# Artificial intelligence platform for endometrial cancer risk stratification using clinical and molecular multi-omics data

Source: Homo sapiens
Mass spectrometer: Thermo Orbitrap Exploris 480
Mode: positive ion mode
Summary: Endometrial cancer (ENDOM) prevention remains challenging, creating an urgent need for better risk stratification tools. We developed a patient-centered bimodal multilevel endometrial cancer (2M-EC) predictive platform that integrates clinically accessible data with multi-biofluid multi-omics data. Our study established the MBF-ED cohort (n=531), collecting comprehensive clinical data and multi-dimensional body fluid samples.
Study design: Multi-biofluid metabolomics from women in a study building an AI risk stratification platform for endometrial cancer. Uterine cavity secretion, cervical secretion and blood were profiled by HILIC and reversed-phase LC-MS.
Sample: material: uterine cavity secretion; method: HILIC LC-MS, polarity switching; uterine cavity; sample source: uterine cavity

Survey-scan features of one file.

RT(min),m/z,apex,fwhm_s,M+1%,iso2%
3.66,444.369,2.7e6,5,30,-
3.66,170.060,2.6e6,7,16,-
3.66,485.264,2.0e6,5,-,-
3.66,118.065,1.9e6,9,-,-
3.66,536.371,1.8e6,5,-,-
3.66,770.507,1.0e6,4,-,-
3.66,462.298,8.4e5,5,-,-
3.66,209.103,4.6e5,3,-,-
3.66,255.159,4.2e5,7,-,-
3.66,97.076,4.1e5,5,-,-
3.67,269.126,4.4e6,9,15,-
3.67,504.343,2.0e6,5,30,-
3.67,146.118,1.2e6,10,-,-
3.67,532.337,1.2e6,5,-,-
3.67,483.248,1.0e6,5,-,-
3.67,1043.700,1.0e6,3,65,-
3.67,768.493,8.9e5,3,-,-
3.67,343.259,8.0e5,9,-,-
3.67,286.104,6.8e5,7,-,-
3.67,160.076,5.9e5,5,-,-
3.67,548.312,4.8e5,9,-,-
3.67,189.068,4.3e5,6,-,-
3.68,493.281,3.7e6,5,35,-
3.68,442.353,3.0e6,5,31,-
3.68,1019.703,2.8e6,7,-,-
3.68,144.081,2.4e6,7,-,-
3.68,508.340,1.6e6,5,-,-
3.68,1041.685,1.4e6,6,54,-
3.68,438.320,1.3e6,7,34,-
3.68,1039.670,1.1e6,4,62,-
3.68,515.263,1.0e6,5,-,-
3.68,631.858,1.0e6,10,75,-
3.68,115.087,1.0e6,12,-,-
3.68,634.893,8.6e5,11,87,-
3.68,194.118,8.3e5,7,-,-
3.68,610.347,6.9e5,12,-,-
3.68,499.222,5.6e5,3,-,-
3.68,534.391,4.9e5,5,-,-
3.68,623.871,4.6e5,6,-,-
3.68,766.475,4.1e5,5,-,-
3.69,510.392,3.5e6,5,30,-
3.69,742.476,3.0e6,4,47,-
3.69,1013.654,2.7e6,4,41,-
3.69,530.324,2.3e6,5,40,-
3.69,1017.686,2.2e6,3,53,-
3.69,337.274,1.4e6,5,-,-
3.69,479.332,1.2e6,5,-,-
3.69,1037.654,5.9e5,3,-,-
3.69,248.141,4.8e5,8,-,-
3.71,1015.670,2.1e6,3,53,-
3.71,528.309,2.0e6,6,38,-
3.71,302.233,1.4e6,10,-,-
3.71,764.459,1.1e6,4,42,-
3.71,87.044,8.0e5,7,-,-
3.71,1029.628,6.2e5,3,-,-
3.71,564.249,4.2e5,3,-,-
3.72,285.100,3.6e6,9,-,-
3.72,440.337,1.9e6,5,27,-
3.72,612.880,7.7e5,11,72,-
3.72,550.290,5.4e5,4,-,-
3.72,190.077,5.1e5,6,-,-
3.73,475.222,1.8e6,5,-,-
3.73,484.282,8.2e5,5,-,-
3.73,506.325,7.7e5,3,-,-
3.73,385.274,6.5e5,4,-,-
3.73,532.374,4.9e5,3,-,-
3.73,130.065,4.0e5,19,-,-
3.74,504.306,4.7e6,5,24,-
3.74,524.274,3.2e6,5,32,-
3.74,341.305,3.1e6,5,-,-
3.74,339.289,2.9e6,5,-,-
3.74,414.321,2.5e6,5,24,-
3.74,516.306,1.5e6,5,33,-
3.74,540.248,1.2e6,6,49,-
3.74,530.358,1.1e6,5,-,-
3.74,548.275,1.1e6,5,-,-
3.74,532.280,1.0e6,7,-,-
3.74,462.298,1.0e6,5,-,-
3.74,128.143,5.7e5,16,-,-
3.74,546.331,4.8e5,4,-,-
3.74,251.139,4.6e5,7,-,-
3.74,461.263,4.6e5,4,-,-
3.74,481.233,4.2e5,4,-,-
3.74,310.311,4.1e5,5,-,-
3.74,256.049,3.9e5,7,-,-
3.75,654.373,1.1e6,6,54,-
3.75,645.884,6.0e5,7,-,-
3.75,521.320,4.9e5,4,-,-
3.75,796.525,4.2e5,5,-,-
3.75,780.552,4.0e5,11,-,-
3.76,520.282,1.1e6,9,29,-
3.76,542.263,4.4e5,4,-,-
3.77,518.268,1.0e6,6,-,-
3.77,337.274,9.7e5,5,20,-
3.78,412.306,4.2e6,5,27,-
3.78,468.309,4.1e6,5,27,-
3.78,315.134,2.7e6,7,17,-
3.78,504.342,2.5e6,5,27,-
3.78,313.274,2.2e6,5,-,-
3.78,500.275,1.7e6,5,31,-
